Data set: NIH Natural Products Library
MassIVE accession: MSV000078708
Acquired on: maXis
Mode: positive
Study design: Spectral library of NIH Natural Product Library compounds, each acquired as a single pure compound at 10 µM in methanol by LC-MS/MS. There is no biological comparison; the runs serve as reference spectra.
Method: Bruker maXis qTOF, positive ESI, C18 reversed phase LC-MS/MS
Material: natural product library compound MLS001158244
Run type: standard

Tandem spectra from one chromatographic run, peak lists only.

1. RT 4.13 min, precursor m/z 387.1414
#MZ, INTENSITY
384.171, 24
369.165, 23
368.141, 15
340.164, 22
323.158, 27
321.104, 26
311.136, 28
298.317, 23
297.135, 20
277.146, 19
275.065, 15
272.326, 14
271.194, 16
252.862, 32
250.907, 27
241.909, 21
230.011, 23
223.148, 22
206.151, 25
205.128, 100
195.085, 10
189.077, 32
179.150, 10
179.118, 18
178.118, 59
146.060, 23
94.993, 21

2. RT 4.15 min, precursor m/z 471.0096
#MZ, INTENSITY
442.325, 22
417.099, 20
416.100, 24
389.233, 20
315.046, 25
246.063, 26
215.075, 21
214.069, 35
213.073, 18
212.070, 41
211.060, 19
187.079, 19
184.902, 18
184.032, 23
182.035, 100
172.049, 33
171.046, 32
170.053, 30
169.053, 75
168.049, 18
161.211, 18
157.044, 38
155.049, 43
147.056, 26
142.041, 23
133.080, 19
132.076, 18
106.064, 19

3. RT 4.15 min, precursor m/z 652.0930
#MZ, INTENSITY
631.324, 32
579.854, 14
544.754, 34
507.315, 9
491.305, 24
485.771, 17
473.176, 17
471.295, 7
471.167, 17
470.173, 100
457.808, 14
457.659, 26
455.171, 24
437.734, 7
421.128, 10
420.912, 26
372.812, 18
318.191, 30
274.264, 3
258.873, 25
178.121, 17
174.848, 28
173.986, 3
147.039, 30
146.090, 27

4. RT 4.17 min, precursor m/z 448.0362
#MZ, INTENSITY
382.156, 4
381.149, 17
380.148, 61
365.122, 3
362.139, 2
353.112, 2
352.117, 5
324.090, 3
323.092, 22
297.098, 3
296.099, 14
295.096, 100
282.091, 5
277.084, 4
267.101, 13
253.087, 3
239.107, 8
239.071, 9
237.087, 6
222.064, 3
215.067, 3
211.111, 3
211.075, 4
209.093, 3
133.064, 4
99.090, 3
99.068, 83
95.060, 4

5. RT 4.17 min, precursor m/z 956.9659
#MZ, INTENSITY
514.113, 5
513.096, 8
512.105, 53
511.106, 30
510.107, 100
508.804, 3
497.074, 6
496.107, 3
486.310, 3
483.126, 3
482.084, 3
445.987, 3
440.071, 3
437.066, 3
429.848, 4
425.056, 5
414.043, 4
376.201, 3
241.037, 4
230.032, 3
206.032, 3
202.915, 4
200.002, 5
190.025, 3
188.026, 4
186.009, 5
163.991, 4
120.892, 3

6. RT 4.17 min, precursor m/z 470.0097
#MZ, INTENSITY
439.742, 30
430.880, 20
415.104, 20
283.072, 24
233.052, 19
223.984, 20
212.070, 58
195.029, 23
193.047, 30
182.040, 64
182.036, 25
179.039, 20
175.037, 24
171.052, 27
170.055, 39
169.083, 29
169.052, 100
164.816, 24
161.810, 29
158.045, 33
155.047, 58
154.915, 27
154.086, 27
143.043, 19
139.072, 22
133.076, 23
124.077, 29
106.065, 22

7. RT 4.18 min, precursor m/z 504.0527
#MZ, INTENSITY
486.205, 18
421.167, 17
420.166, 13
405.133, 15
392.822, 19
358.905, 17
337.841, 14
324.104, 13
323.136, 46
323.105, 35
306.088, 15
298.125, 21
297.877, 21
296.116, 17
242.064, 13
241.074, 15
240.053, 18
239.056, 100
222.064, 17
211.052, 13
194.935, 21
191.157, 12
166.096, 30
165.091, 15
157.045, 12
155.047, 16
133.993, 18
112.132, 14

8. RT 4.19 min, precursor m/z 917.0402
#MZ, INTENSITY
789.952, 2
678.941, 2
677.960, 3
473.167, 3
472.173, 5
471.170, 34
470.534, 2
470.167, 100
470.077, 2
454.772, 2
448.546, 2
325.107, 5
319.940, 2
217.828, 2
149.952, 2

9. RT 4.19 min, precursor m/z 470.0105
#MZ, INTENSITY
456.152, 26
424.283, 17
423.148, 24
346.215, 21
342.654, 24
339.918, 41
337.029, 9
332.323, 4
325.130, 55
325.101, 32
277.096, 28
274.917, 31
254.981, 30
239.002, 34
212.074, 33
173.037, 24
169.050, 100
156.052, 29

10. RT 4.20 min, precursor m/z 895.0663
#MZ, INTENSITY
602.114, 3
549.913, 3
477.819, 3
471.203, 3
470.214, 3
470.167, 5
451.729, 3
450.189, 8
449.188, 25
448.761, 3
448.183, 100
447.892, 3
383.138, 4
382.148, 5
381.152, 21
380.147, 63
323.091, 4
306.105, 3
296.107, 3
295.090, 8
254.092, 3
247.069, 3
246.991, 3
229.194, 3
167.103, 3
163.931, 3
159.180, 3
99.067, 9

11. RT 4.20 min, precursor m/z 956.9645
#MZ, INTENSITY
630.388, 4
514.112, 5
513.107, 9
512.203, 5
512.109, 51
511.784, 4
511.109, 36
510.108, 100
507.789, 4
492.110, 7
484.103, 6
470.161, 6
451.724, 6
435.241, 5
409.983, 4
400.826, 6
380.836, 4
250.043, 5
248.046, 5
245.860, 5
232.041, 6
230.028, 6
206.037, 6
189.031, 5
188.025, 7
183.005, 5
158.969, 5
107.965, 4

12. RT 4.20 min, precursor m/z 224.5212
#MZ, INTENSITY
222.067, 47
221.063, 51
211.074, 69
209.103, 74
208.076, 41
204.178, 40
197.091, 37
195.081, 67
194.088, 52
194.066, 100
178.081, 44
176.063, 46
175.915, 47
168.057, 46
167.086, 68
166.072, 93
165.072, 51
155.076, 46
155.049, 54
154.083, 46
138.959, 59
135.046, 49
134.053, 60
131.031, 46
124.037, 40
121.032, 52
99.065, 64
96.071, 52

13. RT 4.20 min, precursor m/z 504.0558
#MZ, INTENSITY
501.325, 24
488.212, 24
421.189, 19
420.168, 38
369.824, 34
368.890, 19
356.940, 19
343.243, 25
341.244, 24
341.119, 21
335.865, 27
324.109, 53
323.109, 39
320.898, 32
294.100, 22
269.921, 19
257.067, 32
250.072, 19
241.053, 24
240.268, 19
240.058, 19
239.054, 100
221.075, 26
218.925, 20
213.078, 20
172.984, 25
165.090, 27
150.071, 22

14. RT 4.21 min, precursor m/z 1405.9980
#MZ, INTENSITY
924.857, 11
798.771, 9
714.744, 10
626.870, 11
515.741, 8
514.130, 14
513.112, 9
512.105, 57
511.106, 24
510.107, 100
510.021, 12
508.597, 8
493.247, 15
483.107, 9
482.130, 9
474.172, 9
471.178, 12
470.219, 11
470.163, 19
452.860, 8
440.063, 11
380.832, 8
379.807, 11
346.941, 10
312.201, 9
271.014, 11
170.138, 14
130.965, 10

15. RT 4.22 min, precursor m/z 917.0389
#MZ, INTENSITY
729.710, 5
689.735, 3
677.915, 4
625.819, 3
614.884, 4
565.986, 4
545.953, 4
499.931, 3
473.170, 7
472.181, 13
471.173, 34
470.167, 100
469.188, 4
428.187, 4
398.785, 3
398.078, 5
394.777, 4
374.158, 4
370.977, 3
343.941, 3
341.932, 6
339.101, 5
288.915, 4
275.898, 5
253.277, 4
190.182, 5
189.091, 3
183.786, 4

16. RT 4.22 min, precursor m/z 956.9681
#MZ, INTENSITY
545.874, 3
515.113, 3
514.101, 4
513.114, 22
512.105, 57
511.108, 49
510.107, 100
492.088, 4
489.577, 3
480.512, 3
454.106, 4
452.089, 3
426.681, 3
410.148, 3
408.956, 4
357.019, 3
344.831, 3
306.374, 3
290.012, 3
248.047, 4
233.034, 3
232.038, 4
230.036, 8
208.026, 3
206.040, 4
200.010, 3
198.011, 3
188.024, 11

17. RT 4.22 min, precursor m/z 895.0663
#MZ, INTENSITY
747.854, 27
718.116, 30
678.636, 28
662.668, 27
621.713, 30
567.920, 28
487.193, 31
486.126, 31
470.178, 55
449.233, 30
449.190, 89
449.026, 30
448.187, 47
417.932, 38
395.058, 33
383.185, 40
381.146, 28
380.145, 100
371.809, 29
354.166, 26
341.421, 50
321.872, 30
312.856, 33
298.860, 32
295.098, 27
286.100, 26
230.096, 30
129.160, 33

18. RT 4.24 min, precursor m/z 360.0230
#MZ, INTENSITY
289.876, 50
275.006, 14
263.992, 34
258.943, 34
233.198, 36
209.085, 43
203.074, 38
190.062, 100
168.951, 48
162.068, 46
148.059, 39
142.083, 43
129.992, 5
124.070, 29

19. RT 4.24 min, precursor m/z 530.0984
#MZ, INTENSITY
528.300, 100
451.721, 46
415.693, 63
403.204, 81
403.172, 66
402.189, 74
374.111, 66
366.878, 47
364.169, 79
328.032, 60
312.134, 49
311.168, 49
310.154, 59
294.117, 47
292.982, 53
282.158, 47
273.776, 51
255.881, 69
211.084, 57
195.068, 74
188.011, 69
178.092, 62
174.127, 76
173.081, 57
172.116, 66
157.100, 50
144.095, 53
106.962, 75

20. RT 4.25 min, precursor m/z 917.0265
#MZ, INTENSITY
913.133, 66
870.038, 45
814.968, 68
801.259, 57
789.994, 91
767.156, 47
677.970, 100
657.972, 49
646.343, 58
614.370, 58
606.885, 45
565.966, 95
535.963, 68
510.115, 59
474.449, 46
470.164, 91
449.106, 50
433.938, 51
431.955, 49
424.898, 45
422.935, 68
390.867, 55
339.940, 64
295.128, 65
256.965, 43
250.910, 43
246.169, 49
133.000, 50

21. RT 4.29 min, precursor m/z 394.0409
#MZ, INTENSITY
392.187, 57
298.957, 72
283.263, 66
257.080, 19
254.886, 58
233.937, 78
231.109, 75
217.086, 58
207.090, 66
187.055, 40
178.095, 70
177.086, 73
169.005, 49
149.942, 58
149.017, 58
130.028, 100

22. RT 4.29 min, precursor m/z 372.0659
#MZ, INTENSITY
299.863, 22
269.006, 21
262.130, 18
260.027, 19
243.205, 30
236.067, 19
233.086, 14
223.844, 9
222.863, 17
204.933, 17
195.063, 21
151.068, 29
121.064, 100
117.071, 10
115.051, 18
105.071, 22
97.963, 29

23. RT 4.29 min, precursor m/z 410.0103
#MZ, INTENSITY
359.234, 34
354.111, 30
353.108, 100
352.935, 42
341.006, 49
338.852, 45
332.220, 22
330.843, 22
309.142, 32
307.012, 39
289.030, 28
269.078, 23
264.058, 13
258.873, 26
249.893, 41
249.110, 37
241.786, 11
241.075, 29
237.108, 34
214.924, 34
205.120, 37
161.054, 28
150.079, 38
150.013, 39
132.986, 30
123.114, 34
120.040, 37

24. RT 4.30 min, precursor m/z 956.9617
#MZ, INTENSITY
944.035, 44
848.715, 32
780.628, 36
757.858, 43
735.291, 35
716.922, 24
672.743, 31
614.045, 34
609.698, 23
593.913, 29
592.730, 27
562.681, 31
532.752, 47
514.856, 52
513.831, 27
513.109, 28
512.107, 49
511.116, 69
510.103, 100
502.842, 44
470.176, 28
408.904, 37
403.833, 22
394.176, 32
354.283, 35
262.024, 21
189.028, 31
166.985, 32

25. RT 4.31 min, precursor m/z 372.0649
#MZ, INTENSITY
308.919, 14
301.862, 15
273.168, 17
264.223, 13
238.975, 17
227.021, 18
226.116, 19
216.175, 17
193.147, 14
179.031, 20
142.932, 9
128.896, 10
122.073, 16
121.065, 100
120.861, 20
115.939, 13

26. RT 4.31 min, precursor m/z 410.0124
#MZ, INTENSITY
354.129, 29
353.111, 66
335.246, 29
310.011, 36
309.913, 30
302.097, 27
286.882, 35
250.003, 9
222.976, 34
206.049, 37
205.130, 31
188.957, 19
170.886, 4
161.062, 100
150.865, 37
150.081, 28
149.064, 32
133.066, 37
133.002, 43
127.883, 34
120.042, 50
119.058, 30
117.060, 24
109.085, 33

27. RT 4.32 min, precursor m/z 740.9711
#MZ, INTENSITY
698.897, 17
583.699, 18
506.876, 33
493.111, 17
492.219, 21
488.002, 16
455.159, 18
397.007, 16
394.188, 17
376.738, 26
359.087, 19
358.917, 18
350.234, 30
341.112, 18
337.011, 18
317.056, 19
306.015, 20
303.125, 19
284.125, 28
262.061, 20
262.020, 61
261.028, 37
260.024, 100
259.036, 27
175.995, 25
168.982, 17
160.986, 21
155.923, 28

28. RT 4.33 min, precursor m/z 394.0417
#MZ, INTENSITY
368.895, 38
364.865, 33
351.106, 22
331.869, 34
299.773, 25
283.143, 40
281.107, 52
261.023, 35
257.085, 100
246.935, 68
229.161, 47
226.913, 39
222.869, 53
222.091, 46
219.061, 41
214.079, 29
214.018, 61
213.143, 36
188.987, 64
178.084, 69
177.090, 95
173.008, 48
171.030, 46
134.912, 41
122.072, 54
107.032, 38

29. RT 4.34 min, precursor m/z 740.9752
#MZ, INTENSITY
739.404, 12
694.668, 12
593.061, 14
537.241, 14
521.775, 13
508.248, 13
483.887, 13
470.185, 14
431.997, 10
417.794, 13
414.352, 12
399.191, 15
394.188, 17
386.877, 11
368.780, 14
302.872, 12
265.966, 12
263.022, 16
262.020, 21
261.023, 12
260.022, 100
244.209, 14
226.143, 13
218.944, 15
214.974, 12
198.986, 17
185.989, 18
168.985, 13

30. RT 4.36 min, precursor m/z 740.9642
#MZ, INTENSITY
674.737, 15
646.278, 14
561.888, 14
487.140, 20
452.839, 23
439.129, 24
407.023, 14
396.186, 17
394.193, 16
351.882, 22
334.826, 22
331.201, 18
307.005, 17
302.017, 22
280.196, 21
278.898, 16
270.883, 15
263.031, 24
262.023, 49
261.029, 21
260.025, 100
231.093, 17
198.110, 23
186.981, 19
172.038, 28
170.021, 17
120.003, 17
107.080, 24

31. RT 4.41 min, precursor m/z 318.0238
#MZ, INTENSITY
315.275, 10
263.065, 10
262.069, 16
260.094, 16
226.125, 9
216.966, 12
207.760, 11
206.051, 28
205.902, 7
205.078, 20
205.047, 100
204.070, 16
169.002, 18
163.101, 11
158.930, 16
154.094, 13
149.060, 30
147.126, 22
135.048, 21

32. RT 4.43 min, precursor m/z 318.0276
#MZ, INTENSITY
301.236, 15
288.919, 10
277.746, 11
274.192, 16
264.971, 16
262.070, 54
261.107, 18
245.040, 16
217.051, 25
215.030, 21
207.044, 11
206.052, 38
205.050, 100
204.059, 16
191.075, 13
187.039, 13
185.889, 12
182.096, 14
177.050, 21
161.998, 20
159.035, 22
150.059, 24
149.056, 15
136.156, 11
135.032, 20
129.971, 16
125.134, 9
118.870, 25

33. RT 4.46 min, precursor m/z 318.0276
#MZ, INTENSITY
282.142, 6
264.080, 8
263.081, 8
262.071, 31
257.875, 7
246.082, 8
235.062, 4
233.043, 6
225.040, 9
218.117, 9
217.060, 9
206.050, 19
205.049, 100
204.993, 8
203.034, 11
189.020, 4
188.077, 11
185.930, 6
183.134, 12
178.060, 9
177.050, 11
176.053, 11
168.083, 8
149.058, 12
131.049, 9
117.125, 11
115.070, 9
105.097, 9

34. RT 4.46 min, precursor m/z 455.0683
#MZ, INTENSITY
395.113, 40
364.325, 28
353.987, 25
353.143, 5
320.125, 36
308.992, 29
301.146, 26
293.142, 38
265.184, 30
255.048, 32
254.254, 12
253.914, 10
241.096, 39
240.923, 30
187.038, 35
150.071, 39
149.073, 100
145.124, 48
140.064, 34
107.061, 81

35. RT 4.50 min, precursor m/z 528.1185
#MZ, INTENSITY
401.207, 14
400.201, 38
372.201, 18
338.162, 14
312.160, 14
311.158, 32
310.153, 83
288.147, 10
283.168, 23
282.155, 48
275.147, 15
261.111, 11
256.101, 16
238.086, 10
234.124, 19
227.089, 10
189.055, 14
186.107, 15
185.106, 33
176.133, 10
175.129, 13
174.126, 100
164.967, 10
149.986, 10
145.096, 12
144.081, 61
103.055, 9
102.027, 9

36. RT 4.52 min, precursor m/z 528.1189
#MZ, INTENSITY
483.938, 16
459.746, 21
401.226, 18
400.194, 52
311.159, 38
310.151, 100
308.149, 18
282.191, 17
282.158, 57
279.044, 17
275.154, 17
261.103, 19
256.138, 17
256.102, 37
252.906, 16
250.872, 17
240.077, 16
234.127, 19
220.109, 17
213.100, 17
198.115, 16
185.107, 80
176.132, 18
175.133, 43
174.125, 83
150.049, 17
145.088, 18
144.080, 93

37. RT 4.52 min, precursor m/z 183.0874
#MZ, INTENSITY
169.072, 35
158.097, 33
155.061, 100
139.906, 20
139.013, 33
134.939, 34
101.952, 46
97.967, 38

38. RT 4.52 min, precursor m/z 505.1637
#MZ, INTENSITY
503.510, 48
499.668, 63
487.429, 74
469.161, 48
443.174, 57
424.426, 44
400.085, 52
400.041, 22
387.208, 24
368.871, 59
336.872, 80
328.836, 57
324.186, 70
301.785, 48
301.177, 57
299.101, 100
292.096, 69
290.110, 89
268.102, 67
265.125, 65
227.927, 30
215.891, 9
205.138, 80
202.079, 69
186.035, 76
179.980, 89
170.982, 76
154.932, 59

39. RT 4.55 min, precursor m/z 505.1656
#MZ, INTENSITY
503.135, 68
498.259, 24
475.707, 24
465.148, 25
459.977, 26
434.722, 30
417.232, 28
373.053, 30
361.197, 31
347.423, 26
337.098, 28
319.199, 23
288.965, 28
287.081, 29
275.075, 26
267.100, 26
258.114, 22
225.058, 23
213.095, 28
212.088, 24
211.082, 100
205.117, 27
203.082, 27
199.055, 30
197.075, 33
196.070, 24
178.116, 31
168.041, 23

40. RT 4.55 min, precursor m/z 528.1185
#MZ, INTENSITY
518.107, 29
486.740, 35
456.020, 37
400.189, 29
388.902, 29
372.911, 37
372.216, 54
363.178, 30
362.989, 35
311.158, 37
310.153, 49
282.158, 43
275.141, 40
273.010, 29
269.983, 35
266.167, 28
256.113, 58
224.908, 37
224.076, 35
214.102, 33
213.104, 32
211.087, 29
192.981, 30
185.078, 29
175.135, 33
174.128, 100
172.124, 32
102.067, 36

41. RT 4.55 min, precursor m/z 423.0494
#MZ, INTENSITY
365.055, 8
357.666, 11
355.121, 9
355.110, 9
349.119, 27
312.148, 7
301.052, 8
259.061, 27
247.060, 9
235.862, 7
231.065, 48
217.045, 8
213.059, 9
192.215, 7
161.097, 7
161.066, 9
150.073, 12
149.070, 100
149.012, 12
147.046, 7
141.062, 11
132.131, 7
132.079, 8
119.061, 7
109.075, 14
107.060, 20
101.954, 8
100.974, 13

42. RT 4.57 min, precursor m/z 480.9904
#MZ, INTENSITY
263.045, 5
246.133, 10
245.128, 16
237.032, 3
217.095, 3
202.086, 2
192.120, 2
191.116, 15
190.108, 21
189.102, 100
174.087, 3
173.083, 16
172.077, 3
161.079, 3
160.074, 9
159.068, 3
149.075, 2
148.073, 6
147.068, 24
146.059, 17
134.059, 4
133.052, 2
109.052, 3

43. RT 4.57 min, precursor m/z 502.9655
#MZ, INTENSITY
498.561, 12
469.856, 10
462.375, 12
461.660, 9
432.045, 9
364.093, 12
339.749, 9
326.271, 8
317.832, 10
300.105, 15
296.936, 10
279.064, 9
269.116, 11
268.116, 22
261.163, 10
245.149, 8
240.087, 13
229.087, 12
213.088, 21
212.090, 26
211.081, 100
184.067, 11
184.033, 18
168.040, 26
145.921, 12
142.173, 12
109.968, 8
102.017, 8

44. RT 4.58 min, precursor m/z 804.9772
#MZ, INTENSITY
606.698, 3
523.170, 3
507.149, 3
506.121, 4
505.719, 3
505.222, 3
505.130, 23
504.137, 26
503.132, 100
472.093, 3
462.122, 3
378.706, 3
330.878, 3
324.125, 4
316.180, 3
304.915, 3
300.122, 3
269.123, 4
268.118, 16
267.105, 5
229.112, 4
213.104, 5
211.080, 14
184.037, 3
177.047, 5
155.806, 3
148.175, 4
145.042, 3

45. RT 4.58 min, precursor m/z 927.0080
#MZ, INTENSITY
924.009, 10
629.723, 5
509.014, 5
506.125, 9
505.129, 24
504.301, 6
504.136, 56
503.132, 100
456.479, 6
452.177, 5
413.031, 7
387.087, 6
369.337, 6
352.748, 5
329.844, 6
325.097, 5
278.130, 5
268.114, 8
267.104, 6
257.261, 5
256.731, 6
213.095, 16
212.091, 7
211.082, 5
210.887, 8
208.001, 6
183.053, 7
133.977, 5

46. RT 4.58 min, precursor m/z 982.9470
#MZ, INTENSITY
589.014, 3
564.958, 2
521.137, 3
510.893, 3
507.470, 3
506.130, 9
505.131, 41
504.134, 35
504.022, 4
503.793, 3
503.269, 2
503.131, 100
501.449, 2
498.099, 3
453.206, 3
436.724, 3
408.026, 3
392.005, 2
371.808, 3
359.425, 3
300.110, 3
268.117, 7
213.101, 6
212.090, 5
211.083, 9
168.041, 3
166.012, 3
107.969, 2

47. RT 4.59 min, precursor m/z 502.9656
#MZ, INTENSITY
501.139, 6
488.151, 6
459.982, 5
429.262, 5
419.194, 5
383.107, 5
364.112, 5
356.842, 6
334.851, 6
324.828, 5
323.241, 5
322.029, 5
320.848, 7
269.120, 13
269.048, 5
268.117, 27
268.070, 5
267.110, 12
240.081, 13
239.067, 5
229.101, 6
213.096, 13
212.090, 52
211.082, 100
168.043, 16
158.145, 5
126.118, 5
96.924, 5

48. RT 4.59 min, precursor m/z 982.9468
#MZ, INTENSITY
507.139, 2
506.133, 8
505.132, 30
504.137, 25
503.132, 100
213.097, 4
211.082, 5

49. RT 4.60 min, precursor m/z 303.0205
#MZ, INTENSITY
299.047, 40
281.037, 32
274.975, 28
269.166, 20
269.054, 22
265.030, 29
260.066, 37
247.082, 20
238.083, 26
236.054, 21
230.020, 23
189.099, 30
178.015, 29
169.057, 41
168.071, 20
167.070, 63
162.068, 20
151.038, 22
149.058, 22
134.071, 20
133.064, 33
133.048, 21
124.049, 59
123.043, 100
122.039, 25
116.058, 26
107.049, 30
105.073, 25

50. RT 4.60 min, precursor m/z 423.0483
#MZ, INTENSITY
367.138, 44
350.155, 46
349.113, 45
341.123, 51
337.186, 43
315.123, 34
314.103, 31
302.058, 25
300.062, 30
298.008, 49
295.009, 55
259.054, 94
258.994, 51
255.060, 63
251.064, 53
239.901, 66
190.157, 40
177.066, 40
173.060, 47
154.148, 32
153.053, 31
150.076, 37
149.070, 100
121.084, 35
119.041, 34
109.078, 47
108.062, 45
107.061, 96

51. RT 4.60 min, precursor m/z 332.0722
#MZ, INTENSITY
314.176, 64
312.032, 33
287.037, 34
242.117, 25
240.096, 63
228.094, 71
223.014, 37
219.916, 29
214.085, 48
213.075, 26
212.002, 32
210.085, 32
200.098, 34
200.067, 30
189.071, 44
188.072, 100
175.053, 29
174.050, 34
170.061, 37
162.048, 37
140.104, 34
130.069, 34
130.026, 36
124.052, 33
123.043, 31
120.044, 37
118.997, 43
116.879, 34
